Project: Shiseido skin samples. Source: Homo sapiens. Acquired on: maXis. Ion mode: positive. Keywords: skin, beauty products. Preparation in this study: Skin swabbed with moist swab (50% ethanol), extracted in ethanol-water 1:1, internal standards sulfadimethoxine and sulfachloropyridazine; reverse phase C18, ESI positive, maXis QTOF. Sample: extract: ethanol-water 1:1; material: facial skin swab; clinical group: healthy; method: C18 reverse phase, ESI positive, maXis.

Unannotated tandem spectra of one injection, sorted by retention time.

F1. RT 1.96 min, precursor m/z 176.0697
m/z  height
100.990  11
106.993  10
127.076  5
138.961  10
144.098  5
156.967  17
158.004  6
158.978  12
159.069  9
161.193  3
176.071  100

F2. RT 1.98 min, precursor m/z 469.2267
m/z  height
139.046  8
148.047  11
200.928  5
305.104  5
321.099  7
351.131  3
371.884  5
373.155  4
394.810  4
396.840  6
405.131  5
419.115  5
430.844  4
440.172  5
445.039  8
466.225  4
467.212  8
469.225  100

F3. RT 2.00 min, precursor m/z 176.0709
m/z  height
107.051  14
129.091  18
137.012  18
138.958  14
154.057  14
158.001  10
158.971  12
168.967  11
176.072  100

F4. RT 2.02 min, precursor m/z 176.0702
m/z  height
120.951  8
123.043  11
124.998  10
126.042  7
128.948  7
129.991  10
132.041  17
141.048  8
144.099  4
158.963  8
176.073  100

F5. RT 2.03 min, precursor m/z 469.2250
m/z  height
177.063  3
179.053  4
181.127  2
227.093  5
245.005  3
281.107  3
287.130  4
291.089  2
353.072  4
357.206  3
369.054  3
378.135  4
381.207  2
406.164  3
433.101  3
448.838  3
467.187  24
469.226  100

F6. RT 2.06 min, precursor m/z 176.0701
m/z  height
107.947  15
138.962  22
140.963  10
153.060  27
156.961  11
157.973  17
176.069  100

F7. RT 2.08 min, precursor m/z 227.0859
m/z  height
76.047  8
121.031  4
123.056  12
139.039  21
151.036  7
151.108  6
159.043  11
167.074  19
174.024  35
180.015  10
183.034  14
189.063  14
192.036  12
193.057  6
205.068  11
210.096  8
211.074  25
227.085  100

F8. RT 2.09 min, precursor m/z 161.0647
m/z  height
84.959  3
97.105  2
102.970  2
104.029  3
117.038  3
125.986  2
126.044  10
135.047  4
139.051  33
141.961  2
143.996  2
148.056  3
161.066  100

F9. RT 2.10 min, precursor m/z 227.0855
m/z  height
130.913  11
139.034  2
140.038  4
145.016  13
173.015  8
173.077  8
173.129  9
173.914  12
178.997  6
179.022  10
201.042  16
207.058  12
208.104  8
209.031  9
209.127  8
210.955  14
227.086  100

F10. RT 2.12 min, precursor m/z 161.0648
m/z  height
84.960  5
100.990  1
113.035  2
117.039  4
117.119  1
120.981  1
126.044  3
130.042  1
137.014  2
138.997  3
139.053  17
142.997  2
143.069  2
143.996  3
145.015  5
148.058  3
155.023  1
161.065  100

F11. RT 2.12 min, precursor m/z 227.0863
m/z  height
130.047  9
137.009  6
147.045  2
161.010  8
163.024  9
167.069  8
182.930  7
184.975  12
194.100  1
205.044  10
205.263  4
205.847  5
209.153  7
209.957  7
211.070  22
223.051  6
227.085  100

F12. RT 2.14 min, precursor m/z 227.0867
m/z  height
111.042  20
129.035  5
139.053  20
141.056  24
147.049  20
157.988  4
159.017  19
163.027  11
182.093  14
184.968  21
204.943  5
209.068  38
211.069  16
227.087  100

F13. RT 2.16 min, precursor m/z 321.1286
m/z  height
127.073  21
177.025  6
187.103  8
188.110  32
201.108  17
239.054  14
267.116  13
273.062  20
292.925  16
298.129  13
298.927  4
303.180  3
308.886  40
311.035  16
317.052  16
321.132  100

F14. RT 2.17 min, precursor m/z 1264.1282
m/z  height
322.028  5
343.107  27
345.198  8
546.107  10
688.910  8
777.157  7
777.407  6
833.519  6
858.854  7
860.243  12
918.066  8
943.989  100
944.996  12
962.031  7
968.544  9
982.794  11
1091.828  6
1149.440  8

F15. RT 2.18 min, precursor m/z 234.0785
m/z  height
98.972  83
151.048  16
153.036  100
153.060  68
154.118  25
157.122  65
172.139  78
185.090  96
187.021  83
189.087  56
191.022  65
198.934  79
202.012  42
203.023  79
207.051  59
229.962  63
229.997  68

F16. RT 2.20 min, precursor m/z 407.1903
m/z  height
159.078  4
171.067  6
173.150  4
185.121  6
210.080  5
228.026  6
233.068  5
250.944  6
304.903  6
346.111  7
347.165  21
348.185  6
351.076  5
355.201  4
361.053  4
368.880  6
377.083  5
407.188  100

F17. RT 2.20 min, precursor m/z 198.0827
m/z  height
84.965  10
125.059  10
137.059  8
168.061  2
174.972  8
176.069  17
179.001  11
179.106  18
181.083  4
189.044  6
198.083  100

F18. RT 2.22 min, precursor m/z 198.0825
m/z  height
130.048  8
134.946  7
139.962  9
151.041  10
174.971  11
176.071  24
178.069  10
198.084  100

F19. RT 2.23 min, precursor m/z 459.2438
m/z  height
97.031  12
125.061  20
133.088  26
153.054  48
154.054  11
171.065  22
177.112  14
185.084  26
195.122  35
215.090  76
229.105  21
241.108  20
259.118  100
273.131  17
277.127  14
303.145  53
304.147  11
427.216  86

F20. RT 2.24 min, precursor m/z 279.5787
m/z  height
157.090  13
170.020  13
170.998  17
185.086  57
207.044  11
211.055  14
219.107  14
223.057  13
238.055  12
247.008  11
249.092  16
253.037  11
263.085  20
268.070  100
268.103  13
269.071  12
271.783  11
277.078  26

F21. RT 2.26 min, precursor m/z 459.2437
m/z  height
125.062  8
133.085  26
141.054  9
151.099  12
153.054  33
171.066  39
195.124  15
197.080  11
215.091  46
217.104  8
229.104  21
241.110  9
259.118  100
260.119  12
285.134  7
303.144  35
427.218  37
428.222  9

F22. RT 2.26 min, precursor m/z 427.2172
m/z  height
100.054  33
109.026  28
127.047  33
129.073  38
133.088  31
153.054  41
171.049  34
171.066  42
197.083  30
203.048  31
215.092  53
241.112  35
259.121  100
259.156  44
303.147  77
304.147  32
383.681  31
427.220  56

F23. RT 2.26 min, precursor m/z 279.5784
m/z  height
97.027  18
169.056  28
185.035  24
185.080  87
189.009  28
192.027  20
193.002  18
202.202  24
223.115  19
232.083  17
243.063  18
244.016  19
249.104  22
259.060  50
260.081  18
268.070  100
268.219  18
277.074  69

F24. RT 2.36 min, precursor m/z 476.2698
m/z  height
161.094  17
175.125  16
177.116  16
195.123  48
215.092  33
241.104  17
249.102  28
259.121  65
266.989  18
271.121  19
303.145  61
304.150  53
345.043  19
391.196  19
406.037  20
427.215  100
428.227  18
444.947  18

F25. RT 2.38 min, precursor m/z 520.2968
m/z  height
133.087  13
141.055  9
153.055  14
171.063  11
177.112  10
185.081  11
195.121  17
215.091  22
239.149  14
259.119  52
271.113  30
273.134  11
303.146  51
304.146  8
347.169  38
471.244  100
472.248  27
520.295  18

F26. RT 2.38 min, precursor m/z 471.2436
m/z  height
97.029  19
133.079  16
141.054  14
153.057  20
171.066  20
185.078  29
195.122  35
215.091  36
239.145  14
259.114  100
271.119  16
273.138  18
303.144  49
305.147  23
320.125  18
347.172  24
349.055  14
471.242  40

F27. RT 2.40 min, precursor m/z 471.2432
m/z  height
89.059  33
97.031  15
125.061  15
133.088  54
141.052  31
153.054  40
171.067  44
195.121  41
195.142  22
215.091  18
239.151  16
241.109  19
259.115  100
271.115  29
303.146  98
342.995  17
347.169  30
471.238  30

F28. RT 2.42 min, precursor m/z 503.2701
m/z  height
109.028  8
151.096  12
153.055  19
195.123  19
197.082  17
215.091  36
239.150  8
241.107  16
259.118  55
260.121  8
261.133  8
303.145  100
304.148  13
305.157  8
321.151  10
347.170  60
348.173  10
471.244  20

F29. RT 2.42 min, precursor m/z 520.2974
m/z  height
109.027  10
133.085  20
153.055  15
195.123  20
215.091  19
216.097  10
259.117  28
271.115  38
277.127  8
303.145  80
304.153  8
347.169  54
348.174  10
365.179  18
391.193  9
471.245  100
472.245  22
498.495  10

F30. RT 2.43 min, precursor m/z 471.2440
m/z  height
89.059  50
151.096  82
153.055  57
195.126  76
215.100  29
229.113  24
257.864  26
259.115  42
303.141  100
304.154  26
305.158  24
340.050  25
347.167  48
348.168  42
437.208  25
454.470  31
468.699  31
469.259  46

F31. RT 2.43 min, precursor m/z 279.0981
m/z  height
120.075  65
129.057  97
168.042  94
203.064  100
207.059  79
223.015  20
233.045  61
234.238  46
249.036  81
263.091  85
263.147  81
265.077  91
277.112  17

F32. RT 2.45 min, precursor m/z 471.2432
m/z  height
109.028  50
143.070  44
153.052  100
170.006  47
171.063  54
177.107  54
185.077  68
195.126  53
239.153  65
258.732  46
259.124  79
270.125  42
303.140  58
345.365  45
363.954  46
425.149  97
469.171  42
469.250  65

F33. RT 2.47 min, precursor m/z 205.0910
m/z  height
105.033  1
119.004  3
139.051  4
140.056  1
145.013  1
148.055  1
152.058  2
161.064  14
174.073  2
181.035  2
182.067  2
183.077  33
184.085  1
187.030  1
189.044  3
189.978  1
196.081  1
205.092  100

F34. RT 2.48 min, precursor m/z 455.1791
m/z  height
177.108  8
189.042  8
233.067  12
253.084  6
277.099  17
278.104  10
293.143  6
303.111  7
343.199  6
365.140  14
409.176  100
409.241  13
410.174  16
410.289  6
411.173  6
414.269  6
435.726  7
455.186  10

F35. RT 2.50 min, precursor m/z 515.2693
m/z  height
133.086  25
153.053  52
165.048  20
171.068  38
177.117  26
195.122  49
196.123  22
197.081  38
215.090  50
217.104  19
239.148  24
241.104  32
259.115  86
260.119  37
293.123  57
303.144  100
347.168  98
391.197  91

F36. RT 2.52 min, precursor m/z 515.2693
m/z  height
109.028  10
133.084  28
151.097  12
153.057  20
154.056  10
195.119  14
215.092  21
239.148  10
259.120  34
285.135  16
293.125  54
303.142  100
304.146  13
347.175  42
391.197  31
409.201  9
507.497  17
515.265  24

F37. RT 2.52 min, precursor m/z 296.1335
m/z  height
90.056  12
139.049  15
153.054  13
177.057  16
182.059  15
191.068  21
193.065  12
195.058  21
211.074  13
217.081  11
219.081  11
240.090  12
256.095  14
258.117  15
270.120  11
281.088  16
294.128  100
296.132  47

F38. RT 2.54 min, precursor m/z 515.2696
m/z  height
109.029  42
133.084  27
153.058  27
181.051  26
195.123  48
197.079  38
215.093  41
239.144  58
241.105  82
250.071  27
259.116  100
274.136  25
303.145  90
347.165  62
391.200  32
424.064  27
498.492  30
499.297  25

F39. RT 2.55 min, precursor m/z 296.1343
m/z  height
107.054  24
115.040  23
127.040  24
133.050  91
134.052  26
139.046  27
145.050  27
163.027  57
169.057  31
185.080  25
195.062  29
204.059  29
226.076  26
241.065  49
251.081  25
259.072  61
294.123  71
296.134  100

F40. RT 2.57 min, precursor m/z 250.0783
m/z  height
87.043  4
98.976  9
107.049  27
115.039  6
128.021  4
137.025  4
148.045  4
176.066  4
184.058  12
193.035  4
193.062  39
201.006  11
202.064  4
219.013  9
237.026  16
239.059  5
241.075  10
250.079  100

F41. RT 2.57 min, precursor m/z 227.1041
m/z  height
113.026  1
128.986  1
133.089  1
140.052  1
145.025  1
152.059  1
161.065  7
174.066  1
183.078  8
189.044  4
189.099  1
196.098  1
205.091  19
207.052  2
208.089  1
211.059  1
219.082  1
227.104  100

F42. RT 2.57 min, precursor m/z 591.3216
m/z  height
133.086  17
153.055  22
171.066  12
177.113  12
197.080  17
215.091  17
229.108  15
239.151  21
241.107  19
259.117  62
303.144  91
304.147  20
315.137  15
347.169  100
348.171  18
391.198  32
435.225  13
559.298  38

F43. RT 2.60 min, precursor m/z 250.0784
m/z  height
115.068  26
161.028  19
177.010  32
184.056  18
191.102  21
191.114  22
194.909  6
195.017  16
207.053  6
214.951  16
215.127  15
220.032  26
226.080  15
229.114  4
229.185  4
231.103  10
250.075  100

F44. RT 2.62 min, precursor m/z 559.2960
m/z  height
133.085  18
153.054  20
179.074  13
185.080  16
195.128  14
215.089  19
239.142  16
241.106  20
259.120  35
283.180  14
285.136  29
303.145  59
304.144  22
347.170  60
391.200  100
435.223  66
436.230  18
559.299  23

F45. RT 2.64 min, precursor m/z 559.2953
m/z  height
153.053  44
185.081  20
195.118  16
215.093  33
239.147  26
241.111  21
242.104  17
259.117  100
273.133  17
285.131  31
300.069  16
303.145  50
315.137  23
327.089  22
347.167  33
391.194  37
409.202  16
559.291  15

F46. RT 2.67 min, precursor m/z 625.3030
m/z  height
171.054  3
177.106  2
195.121  1
200.055  2
216.138  1
259.109  2
315.138  5
329.160  3
337.148  6
443.097  1
463.094  2
526.798  2
569.291  2
619.963  2
622.036  12
622.342  3
623.032  6
625.304  100

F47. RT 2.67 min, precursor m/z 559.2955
m/z  height
125.059  17
133.084  25
153.054  40
178.121  19
198.083  18
241.101  40
259.115  39
273.073  17
303.143  59
315.134  26
326.155  19
329.159  37
337.655  20
347.168  100
349.177  22
391.200  47
436.234  17
556.292  32

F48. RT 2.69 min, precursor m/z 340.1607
m/z  height
139.052  5
140.047  5
154.056  5
162.053  5
167.064  6
193.065  12
195.058  8
212.076  5
219.084  12
231.056  4
261.125  5
263.108  6
306.098  5
320.109  10
329.100  7
338.154  32
338.660  20
340.161  100

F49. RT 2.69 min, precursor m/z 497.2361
m/z  height
233.082  2
254.877  1
285.072  1
290.943  1
292.929  1
322.160  2
337.150  3
351.127  2
355.152  1
382.194  1
396.364  1
403.484  1
424.168  1
473.172  3
473.690  2
491.853  1
495.241  6
497.235  100

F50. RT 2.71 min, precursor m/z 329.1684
m/z  height
98.976  15
133.087  18
158.995  10
163.035  11
167.073  12
173.085  16
177.011  11
187.076  22
217.106  19
251.084  12
255.039  10
259.117  20
261.132  17
263.107  11
303.145  11
305.154  18
320.103  100
329.166  21

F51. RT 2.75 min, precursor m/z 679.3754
m/z  height
109.029  10
133.086  15
153.054  21
197.081  11
215.092  13
241.106  29
259.118  23
285.134  17
303.144  57
347.170  80
348.174  16
359.163  11
391.195  100
392.199  19
435.223  79
436.226  19
479.251  24
647.347  27

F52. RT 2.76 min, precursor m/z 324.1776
m/z  height
89.059  55
99.045  22
107.064  24
133.087  43
134.092  25
147.070  27
171.064  33
175.074  23
177.111  43
181.050  100
195.124  23
210.091  23
212.009  22
223.151  25
239.156  23
241.107  39
283.122  25
290.096  24

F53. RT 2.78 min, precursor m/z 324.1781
m/z  height
87.044  38
89.057  31
89.086  37
125.062  41
133.084  100
143.112  41
153.051  43
175.093  30
179.078  36
195.055  29
195.123  31
202.108  51
219.124  27
224.052  31
259.138  32
295.106  39
307.092  39
322.128  31

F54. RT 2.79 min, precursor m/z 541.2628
m/z  height
181.050  4
219.102  3
255.070  2
271.126  3
301.107  2
311.874  3
359.165  5
378.148  3
378.972  2
404.484  2
455.864  2
456.667  2
481.242  3
507.511  2
509.230  4
517.220  5
539.267  14
541.263  100

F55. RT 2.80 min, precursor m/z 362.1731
m/z  height
89.060  5
109.027  7
133.085  7
151.098  5
153.058  4
177.119  3
195.123  11
218.108  2
229.113  3
239.152  5
251.079  3
259.120  7
283.174  7
303.144  5
347.170  5
359.664  16
360.167  15
362.173  100

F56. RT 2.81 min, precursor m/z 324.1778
m/z  height
117.059  58
133.082  77
139.073  52
151.097  100
153.063  42
158.026  56
195.131  45
217.115  49
224.078  55
229.104  59
240.149  48
241.110  47
259.116  53
283.174  71
290.087  70
303.154  50
310.925  53
322.141  68

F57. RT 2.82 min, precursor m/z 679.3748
m/z  height
153.055  18
177.112  13
197.081  16
239.149  8
241.109  26
259.119  18
285.133  20
303.144  53
329.158  12
347.170  93
348.173  14
391.195  100
392.200  19
435.223  46
436.227  11
479.247  9
647.348  33
648.351  9

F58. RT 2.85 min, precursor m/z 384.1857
m/z  height
129.052  2
153.053  2
173.074  3
174.082  2
195.064  2
204.086  2
217.102  3
219.084  3
251.083  3
261.134  4
263.112  2
303.139  2
305.158  7
349.183  2
381.680  17
382.179  12
382.680  5
384.185  100

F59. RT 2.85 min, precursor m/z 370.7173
m/z  height
89.060  42
109.026  15
124.096  16
133.084  54
151.095  34
153.055  50
168.123  14
173.078  63
177.112  33
195.123  38
217.105  62
241.110  37
261.128  100
283.174  29
303.147  30
305.157  38
329.160  28
349.183  22

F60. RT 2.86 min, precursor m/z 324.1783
m/z  height
87.048  50
89.063  35
98.975  49
151.092  41
179.144  38
189.001  38
195.129  61
203.048  38
229.035  46
233.078  58
237.111  40
239.085  36
261.147  38
266.080  35
283.045  39
305.101  51
306.102  43
314.099  100
